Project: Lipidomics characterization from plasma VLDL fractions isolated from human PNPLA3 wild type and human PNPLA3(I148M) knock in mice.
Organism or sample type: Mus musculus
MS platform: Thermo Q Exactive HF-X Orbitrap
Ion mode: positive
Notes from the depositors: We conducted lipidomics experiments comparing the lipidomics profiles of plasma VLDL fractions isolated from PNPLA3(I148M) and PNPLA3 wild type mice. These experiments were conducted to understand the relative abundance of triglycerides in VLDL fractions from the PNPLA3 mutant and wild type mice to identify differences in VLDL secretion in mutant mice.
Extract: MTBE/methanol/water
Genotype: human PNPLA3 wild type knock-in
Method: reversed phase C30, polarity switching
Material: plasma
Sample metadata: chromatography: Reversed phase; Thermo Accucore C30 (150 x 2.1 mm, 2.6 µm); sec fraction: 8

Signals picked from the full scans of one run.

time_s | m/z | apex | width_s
412 | 319.0337 | 1.0e5 | 39
412 | 450.3788 | 1.0e5 | 28
412 | 820.5995 | 1.0e5 | 56
412 | 348.0581 | 9.7e4 | 21
413 | 408.3319 | 1.3e5 | 76
413 | 208.1695 | 1.2e5 | 121
414 | 777.5766 | 9.3e4 | 10
414 | 256.0868 | 9.1e4 | 15
415 | 703.5408 | 2.8e5 | 66
415 | 422.3839 | 9.3e4 | 37
416 | 834.6154 | 1.5e5 | 61
416 | 452.3580 | 1.4e5 | 62
416 | 448.3376 | 1.4e5 | 39
416 | 270.1558 | 9.2e4 | 47
416 | 228.1456 | 9.2e4 | 66
417 | 388.3421 | 2.9e5 | 5
418 | 688.5209 | 4.0e5 | 276
418 | 791.5923 | 1.3e5 | 66
418 | 406.3528 | 1.0e5 | 59
419 | 716.5519 | 3.7e5 | 105
419 | 717.6121 | 2.1e5 | 18
419 | 466.3743 | 9.8e4 | 28
419 | 234.2062 | 9.3e4 | 10
419 | 381.3403 | 1.2e5 | 62
419 | 386.3264 | 1.0e5 | 72
420 | 283.1874 | 9.6e4 | 12
421 | 220.9345 | 9.7e4 | 9
421 | 353.1546 | 9.6e4 | 58
422 | 312.3259 | 9.7e4 | 7
423 | 429.3186 | 1.2e5 | 33
424 | 475.3935 | 9.3e4 | 76
425 | 685.6197 | 9.2e4 | 11
426 | 531.3872 | 1.2e5 | 22
426 | 378.3579 | 1.0e5 | 132
427 | 804.6046 | 1.3e5 | 62
427 | 496.3855 | 1.2e5 | 96
427 | 203.1503 | 1.0e5 | 8
427 | 287.1464 | 1.0e5 | 16
427 | 224.9026 | 9.5e4 | 30
427 | 323.2190 | 9.4e4 | 10
428 | 740.5781 | 1.9e5 | 35
428 | 396.3467 | 1.3e5 | 4
428 | 484.4115 | 1.1e5 | 57
428 | 440.3852 | 9.3e4 | 23
428 | 510.4025 | 9.2e4 | 22
428 | 229.1046 | 9.1e4 | 79
429 | 740.7003 | 1.2e5 | 21
429 | 762.6926 | 1.1e5 | 11
429 | 228.0074 | 1.1e5 | 10
429 | 297.2033 | 9.7e4 | 66
430 | 353.3243 | 9.6e4 | 62
432 | 265.0907 | 1.0e5 | 6
432 | 207.1493 | 9.3e4 | 16
434 | 424.2823 | 9.3e4 | 9
434 | 369.2977 | 1.3e5 | 103
435 | 739.5737 | 3.8e5 | 46
435 | 666.6014 | 1.8e5 | 35
435 | 392.3735 | 1.2e5 | 8
435 | 748.6840 | 9.9e4 | 35
435 | 256.2270 | 9.9e4 | 98
435 | 719.6074 | 9.8e4 | 4
436 | 409.3715 | 1.5e5 | 113
436 | 720.6528 | 1.1e5 | 44
436 | 701.6908 | 1.1e5 | 43
436 | 540.4111 | 1.0e5 | 9
439 | 759.6730 | 2.0e5 | 41
439 | 487.3607 | 1.4e5 | 52
439 | 302.2336 | 9.2e4 | 30
440 | 716.6300 | 2.0e5 | 39
440 | 225.1961 | 1.1e5 | 37
440 | 215.1755 | 1.0e5 | 14
441 | 875.7563 | 1.3e5 | 43
441 | 364.3053 | 1.3e5 | 348
441 | 685.6202 | 9.5e4 | 17
442 | 339.0515 | 9.5e4 | 18
442 | 478.4104 | 1.4e5 | 63
442 | 762.6937 | 1.2e5 | 13
442 | 770.7178 | 9.6e4 | 38
443 | 684.6124 | 2.1e5 | 40
443 | 760.6970 | 1.3e5 | 30
444 | 702.2139 | 4.0e5 | 8
444 | 725.6877 | 3.0e5 | 35
444 | 707.1694 | 1.1e5 | 4
444 | 339.1389 | 1.0e5 | 31
445 | 211.1441 | 1.0e5 | 20
446 | 684.6605 | 1.4e5 | 76
447 | 421.3519 | 9.8e4 | 74
450 | 333.1526 | 9.6e4 | 45
455 | 279.1064 | 1.1e5 | 133
456 | 665.5972 | 3.4e5 | 24
456 | 420.3681 | 2.1e5 | 101
456 | 302.2335 | 1.1e5 | 20
456 | 348.0582 | 9.1e4 | 7
457 | 761.6931 | 2.0e5 | 29
458 | 679.6354 | 3.0e5 | 37
458 | 740.7004 | 1.2e5 | 18
458 | 701.5476 | 9.9e4 | 11
458 | 512.3012 | 9.6e4 | 23
458 | 748.6836 | 9.6e4 | 9
458 | 770.7179 | 1.0e5 | 25
458 | 270.1558 | 9.1e4 | 74
459 | 760.6965 | 1.3e5 | 36
459 | 215.1755 | 1.1e5 | 68
460 | 492.4028 | 1.8e5 | 23
460 | 720.6528 | 9.8e4 | 27
460 | 701.6908 | 9.4e4 | 37
460 | 834.6151 | 9.3e4 | 65
461 | 786.6856 | 1.2e5 | 44
461 | 211.1692 | 1.1e5 | 72
461 | 726.6922 | 9.5e4 | 17
462 | 470.4205 | 2.3e5 | 18
462 | 270.2426 | 1.9e5 | 98
462 | 421.3519 | 9.9e4 | 24
462 | 230.1395 | 9.1e4 | 28
463 | 323.1825 | 1.1e5 | 142
465 | 769.7147 | 1.6e5 | 28
465 | 706.6419 | 9.2e4 | 19
471 | 455.2963 | 1.0e5 | 79
471 | 306.0312 | 9.2e4 | 91
472 | 441.2977 | 2.0e5 | 68
472 | 328.2845 | 9.4e4 | 41
472 | 268.1021 | 9.3e4 | 12
474 | 211.0926 | 1.1e5 | 41
474 | 313.1168 | 1.1e5 | 9
474 | 458.3393 | 1.0e5 | 55
476 | 423.3450 | 2.3e5 | 147
476 | 437.3607 | 1.9e5 | 66
476 | 323.2189 | 1.0e5 | 40
477 | 409.3119 | 2.2e5 | 120
481 | 256.0866 | 1.0e5 | 13
482 | 339.1389 | 1.1e5 | 30
482 | 346.0557 | 9.0e4 | 24
482 | 393.2972 | 1.0e5 | 45
495 | 361.3270 | 1.4e5 | 70
495 | 323.2189 | 9.3e4 | 30
496 | 291.2721 | 1.0e5 | 97
497 | 339.3451 | 4.0e5 | 146
497 | 312.3258 | 2.5e5 | 7
497 | 404.3313 | 1.1e5 | 163
499 | 293.2087 | 1.0e5 | 123
499 | 717.6128 | 9.6e4 | 6
500 | 730.6540 | 2.7e5 | 28
500 | 517.2565 | 1.1e5 | 231
504 | 751.6333 | 2.8e5 | 26
504 | 337.1378 | 9.8e4 | 40
504 | 225.0653 | 9.2e4 | 12
505 | 223.0698 | 2.3e5 | 27
505 | 268.1021 | 9.6e4 | 28
508 | 419.3153 | 1.4e5 | 113
511 | 709.6817 | 1.7e5 | 43
512 | 331.2088 | 1.0e5 | 6
513 | 385.2925 | 1.0e5 | 24
516 | 776.2325 | 3.4e5 | 8
516 | 444.3235 | 9.4e4 | 24
516 | 229.1912 | 9.3e4 | 9
517 | 697.6574 | 1.1e5 | 9
522 | 241.0695 | 1.0e5 | 82
527 | 220.9346 | 1.2e5 | 242
528 | 288.9218 | 2.5e5 | 103
528 | 662.4689 | 1.3e5 | 16
529 | 657.5138 | 1.5e5 | 18
530 | 256.0868 | 1.2e5 | 66
530 | 347.0580 | 1.0e5 | 34
532 | 656.5103 | 3.9e5 | 17
533 | 661.4656 | 2.9e5 | 17
536 | 229.1046 | 1.1e5 | 81
536 | 487.3608 | 9.7e4 | 15
536 | 256.1541 | 9.1e4 | 78
540 | 747.6800 | 1.0e5 | 38
540 | 378.3210 | 9.1e4 | 13
541 | 227.1005 | 1.1e5 | 274
545 | 834.6151 | 1.0e5 | 52
550 | 309.1672 | 1.1e5 | 277
550 | 338.2173 | 1.1e5 | 131
550 | 496.3848 | 9.5e4 | 157
552 | 327.2015 | 9.1e4 | 83
557 | 208.1695 | 9.7e4 | 24
558 | 682.5252 | 1.1e5 | 9
559 | 285.2980 | 9.1e4 | 44
562 | 321.2036 | 9.4e4 | 41
564 | 345.0471 | 1.0e5 | 108
564 | 265.1772 | 9.6e4 | 55
565 | 295.2127 | 9.8e4 | 62
567 | 516.4259 | 1.1e5 | 5
568 | 512.5038 | 1.9e5 | 51
568 | 432.2381 | 9.7e4 | 52
570 | 328.2844 | 9.6e4 | 92
571 | 447.3450 | 1.5e5 | 74
572 | 267.1929 | 9.1e4 | 102
576 | 626.2154 | 1.3e5 | 8
576 | 339.3732 | 1.0e5 | 92
576 | 431.3845 | 9.2e4 | 23
580 | 487.3605 | 1.1e5 | 66
581 | 786.6323 | 1.8e5 | 7
581 | 207.1492 | 9.1e4 | 80
585 | 546.4882 | 1.0e5 | 59
585 | 335.2191 | 9.2e4 | 84
585 | 424.8965 | 9.2e4 | 27
590 | 235.1184 | 9.4e4 | 31
590 | 850.2518 | 2.4e5 | 7
